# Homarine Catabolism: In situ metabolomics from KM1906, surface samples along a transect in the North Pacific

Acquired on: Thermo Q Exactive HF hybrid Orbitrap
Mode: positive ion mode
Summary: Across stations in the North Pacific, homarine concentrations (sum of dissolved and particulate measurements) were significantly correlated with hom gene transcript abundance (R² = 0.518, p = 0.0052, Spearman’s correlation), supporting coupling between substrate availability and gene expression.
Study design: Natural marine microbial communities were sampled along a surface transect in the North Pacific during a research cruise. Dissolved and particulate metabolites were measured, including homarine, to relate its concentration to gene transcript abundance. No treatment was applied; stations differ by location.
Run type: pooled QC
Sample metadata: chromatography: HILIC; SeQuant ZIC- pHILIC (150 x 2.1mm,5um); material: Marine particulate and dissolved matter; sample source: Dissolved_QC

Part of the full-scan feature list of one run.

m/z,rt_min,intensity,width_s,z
113.060,13.95,1.6e4,48,-
115.051,13.95,1.5e4,68,-
270.041,13.97,4.0e4,17,-
465.986,13.97,2.7e4,10,-
414.930,13.97,2.3e4,14,-
210.197,13.97,2.0e4,80,-
241.004,13.97,1.5e4,38,-
364.028,13.99,5.4e4,18,-
286.957,13.99,4.3e4,19,-
60.058,13.99,3.7e4,46,-
340.349,13.99,1.6e4,115,-
471.943,13.99,1.5e4,11,-
321.967,14.00,3.7e4,18,-
313.984,14.00,2.8e4,17,-
642.874,14.00,2.4e4,16,-
194.988,14.00,1.6e4,28,-
256.166,14.00,1.5e4,27,-
288.290,14.00,1.5e4,55,-
309.973,14.02,3.9e4,19,-
542.915,14.02,3.7e4,12,-
362.994,14.02,2.8e4,14,-
284.921,14.02,1.7e4,13,-
442.913,14.02,1.7e4,14,-
353.936,14.02,1.6e4,23,-
387.939,14.03,3.2e4,14,-
262.939,14.03,2.7e4,15,-
329.018,14.03,2.3e4,13,-
364.935,14.03,2.2e4,18,-
188.128,14.03,1.6e4,30,-
494.017,14.03,1.5e4,9,-
470.941,14.05,7.7e4,13,-
308.939,14.05,4.8e4,18,-
392.961,14.05,3.1e4,65,-
323.001,14.05,1.6e4,11,-
366.924,14.05,1.6e4,9,-
354.051,14.05,1.5e4,31,-
170.154,14.05,1.5e4,30,-
318.939,14.06,5.0e4,27,-
524.905,14.06,4.3e4,16,-
456.883,14.06,2.9e4,55,-
